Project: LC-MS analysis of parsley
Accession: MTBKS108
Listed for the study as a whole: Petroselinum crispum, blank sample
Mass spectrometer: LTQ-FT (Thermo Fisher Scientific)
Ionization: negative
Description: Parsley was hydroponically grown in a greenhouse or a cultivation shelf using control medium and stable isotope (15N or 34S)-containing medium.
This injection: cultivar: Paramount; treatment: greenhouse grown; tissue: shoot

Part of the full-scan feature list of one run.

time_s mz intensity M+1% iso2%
2211 795.329 2.3e4 43 -
2211 1219.301 2.2e4 47 -
2211 1067.289 2.1e4 44 -
2211 1249.312 1.7e4 60 -
2211 1093.362 1.7e4 46 -
2211 1115.345 1.7e4 57 -
2211 691.282 1.7e4 - -
2213 1261.349 7.2e4 71 27
2213 630.170 3.6e4 93 -
2213 967.404 2.3e4 43 -
2213 935.748 2.3e4 - -
2215 793.220 5.3e4 74 -
2215 956.271 3.8e4 73 -
2215 673.272 2.7e4 33 -
2215 943.403 2.7e4 32 -
2215 581.562 1.8e4 - -
2217 1111.388 5.3e4 63 17
2217 581.576 3.6e4 - -
2217 813.246 3.6e4 - -
2217 761.288 3.3e4 42 -
2217 526.190 3.2e4 - -
2217 649.993 3.2e4 - -
2217 1109.336 2.9e4 61 -
2217 613.885 2.6e4 - -
2217 690.617 2.4e4 - -
2217 480.435 2.2e4 - -
2217 736.656 2.2e4 - -
2217 1119.320 2.0e4 123 -
2217 552.498 1.8e4 - -
2217 849.984 1.7e4 - -
2220 1015.249 6.8e4 53 13
2220 815.205 6.3e4 46 -
2220 1031.213 5.4e4 48 -
2220 1141.307 4.1e4 51 21
2220 517.233 3.7e4 20 -
2220 805.315 3.0e4 38 25
2220 705.112 2.8e4 - -
2220 507.173 2.7e4 - -
2220 377.146 2.4e4 - -
2220 1381.207 2.4e4 - -
